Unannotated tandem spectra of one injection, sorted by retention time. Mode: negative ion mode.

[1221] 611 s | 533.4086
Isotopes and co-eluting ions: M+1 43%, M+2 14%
(126.9044,8),
(219.0876,4),
(387.2783,6),
(473.3865,100),
(474.3885,44),
(474.5281,3),
(475.3873,14)

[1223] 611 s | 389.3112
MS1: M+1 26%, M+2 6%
(329.2829,100)

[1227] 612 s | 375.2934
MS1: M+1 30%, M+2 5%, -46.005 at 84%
(329.2855,100)

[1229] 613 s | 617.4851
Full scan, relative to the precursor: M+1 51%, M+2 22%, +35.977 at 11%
(126.9075,20),
(363.1843,100),
(364.1889,18),
(531.3761,60),
(532.3738,39),
(601.4526,64),
(602.4536,60),
(617.4824,28)

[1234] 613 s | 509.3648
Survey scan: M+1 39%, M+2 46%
(433.2632,100)

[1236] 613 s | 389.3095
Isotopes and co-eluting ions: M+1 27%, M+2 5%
(329.2882,100),
(330.2888,36)

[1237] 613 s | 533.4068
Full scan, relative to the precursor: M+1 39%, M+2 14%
(126.9056,4),
(457.3465,3),
(473.3846,100),
(474.3875,30),
(475.3891,9)

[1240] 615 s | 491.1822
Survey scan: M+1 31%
(126.9048,13),
(491.1846,100)

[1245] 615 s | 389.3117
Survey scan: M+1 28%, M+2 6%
(329.2892,100),
(330.2863,98)

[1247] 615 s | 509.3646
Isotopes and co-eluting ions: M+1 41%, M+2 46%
(126.9060,100),
(328.3057,89)

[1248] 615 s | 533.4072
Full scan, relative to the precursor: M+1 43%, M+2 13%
(126.9067,9),
(219.0875,5),
(473.3862,100),
(474.3888,40),
(475.3859,8)

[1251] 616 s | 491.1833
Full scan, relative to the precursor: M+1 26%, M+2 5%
(491.1822,100)

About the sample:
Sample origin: Asparagopsis taxiformis
Mass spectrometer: Bruker timsTOF
Sample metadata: material: gametophyte thalli; sampling year: 2022; time: Fall; sample source: sample; chromatography: Reversed phase; Phenomenex Kinetex C18 (50 x 2.1mm,1.7um)
Title: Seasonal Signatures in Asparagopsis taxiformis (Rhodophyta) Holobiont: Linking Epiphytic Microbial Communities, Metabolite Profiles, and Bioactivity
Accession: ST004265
